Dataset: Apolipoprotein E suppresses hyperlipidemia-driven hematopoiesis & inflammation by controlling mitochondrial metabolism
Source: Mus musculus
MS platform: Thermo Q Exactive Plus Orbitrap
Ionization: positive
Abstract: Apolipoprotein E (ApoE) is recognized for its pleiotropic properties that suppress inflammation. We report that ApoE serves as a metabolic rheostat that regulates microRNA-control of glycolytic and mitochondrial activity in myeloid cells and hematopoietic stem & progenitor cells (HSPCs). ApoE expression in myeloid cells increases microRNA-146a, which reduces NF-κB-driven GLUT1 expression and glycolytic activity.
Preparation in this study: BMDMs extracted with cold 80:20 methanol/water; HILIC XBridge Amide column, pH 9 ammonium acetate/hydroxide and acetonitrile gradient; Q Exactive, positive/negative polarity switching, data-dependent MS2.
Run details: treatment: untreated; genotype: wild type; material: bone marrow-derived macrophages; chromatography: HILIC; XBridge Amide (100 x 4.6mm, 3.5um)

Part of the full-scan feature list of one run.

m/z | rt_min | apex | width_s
493.2768 | 3.42 | 2.4e5 | 7
261.1698 | 3.42 | 2.4e5 | 13
262.2015 | 3.42 | 2.2e5 | 13
411.2502 | 3.42 | 2.2e5 | 7
444.2956 | 3.42 | 2.1e5 | 10
302.1597 | 3.42 | 2.1e5 | 12
74.0601 | 3.42 | 2.0e5 | 28
339.1568 | 3.42 | 1.9e5 | 13
342.1906 | 3.42 | 1.9e5 | 7
243.1340 | 3.42 | 1.9e5 | 18
104.0706 | 3.42 | 1.8e5 | 17
133.1053 | 3.42 | 1.7e5 | 25
120.0557 | 3.42 | 1.7e5 | 25
299.1252 | 3.42 | 1.7e5 | 10
403.1522 | 3.42 | 1.5e5 | 7
137.0962 | 3.42 | 1.4e5 | 13
307.2112 | 3.42 | 1.3e5 | 7
303.1202 | 3.45 | 1.6e6 | 8
287.1465 | 3.45 | 9.2e5 | 8
305.1361 | 3.45 | 4.3e5 | 7
299.1618 | 3.45 | 3.9e5 | 7
216.1958 | 3.45 | 3.7e5 | 7
375.2352 | 3.45 | 3.7e5 | 8
103.0753 | 3.45 | 3.4e5 | 10
198.1489 | 3.45 | 3.2e5 | 7
305.2322 | 3.45 | 3.1e5 | 12
358.2948 | 3.45 | 2.9e5 | 12
146.1652 | 3.45 | 2.9e5 | 13
537.3035 | 3.45 | 2.6e5 | 7
327.2150 | 3.45 | 2.5e5 | 15
303.1775 | 3.45 | 2.5e5 | 7
281.0897 | 3.45 | 2.3e5 | 15
401.1583 | 3.45 | 2.2e5 | 12
325.2384 | 3.45 | 2.0e5 | 12
374.2893 | 3.45 | 1.9e5 | 13
234.1703 | 3.45 | 1.8e5 | 10
357.1306 | 3.45 | 1.8e5 | 8
329.1569 | 3.45 | 1.8e5 | 7
517.3526 | 3.45 | 1.7e5 | 12
355.2839 | 3.45 | 1.7e5 | 10
